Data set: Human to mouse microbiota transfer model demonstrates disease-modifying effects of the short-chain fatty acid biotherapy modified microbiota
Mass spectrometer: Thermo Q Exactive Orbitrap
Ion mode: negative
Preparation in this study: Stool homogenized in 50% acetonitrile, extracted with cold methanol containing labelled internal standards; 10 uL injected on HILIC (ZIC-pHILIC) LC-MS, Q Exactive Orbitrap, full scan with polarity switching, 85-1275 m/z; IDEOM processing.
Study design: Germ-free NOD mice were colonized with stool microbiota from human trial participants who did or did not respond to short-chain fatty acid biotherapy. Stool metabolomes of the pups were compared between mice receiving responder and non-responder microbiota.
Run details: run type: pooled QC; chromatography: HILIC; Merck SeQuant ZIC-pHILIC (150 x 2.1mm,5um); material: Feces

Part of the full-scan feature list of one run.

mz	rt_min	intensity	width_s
111.0198	27.86	4.7e4	30
146.0246	27.87	5.5e4	8
253.1441	27.87	5.0e4	10
810.5264	27.89	5.9e4	13
127.0398	27.89	5.7e4	9
265.1189	27.90	5.2e4	6
874.6696	27.92	5.8e4	12
170.0279	27.92	4.4e4	16
129.0190	27.92	4.4e4	8
91.0299	27.94	9.0e4	8
138.0670	27.94	7.7e4	22
111.0561	27.94	7.0e4	14
94.9928	27.95	1.5e5	31
159.1023	27.95	5.7e4	16
508.0291	27.97	4.6e4	11
500.8170	27.98	6.5e4	10
107.0360	28.00	1.3e5	18
506.8310	28.00	8.9e4	21
150.0670	28.00	8.3e4	7
136.0514	28.00	7.0e4	11
112.0402	28.00	5.8e4	22
180.9260	28.00	5.4e4	13
134.0360	28.00	5.0e4	11
490.8728	28.00	4.5e4	7
140.9654	28.01	9.1e4	52
394.8501	28.01	8.0e4	20
213.0313	28.01	7.1e4	20
140.9191	28.01	5.2e4	12
120.0451	28.01	5.1e4	10
222.0768	28.01	4.4e4	6
163.0510	28.03	1.2e5	20
328.8786	28.03	1.1e5	48
309.1217	28.03	7.3e4	23
200.9416	28.03	7.2e4	19
101.9887	28.03	4.6e4	15
132.0564	28.04	1.2e5	11
163.0619	28.04	8.2e4	5
141.0192	28.04	6.1e4	13
517.2730	28.04	4.5e4	8
162.9027	28.06	8.1e4	52
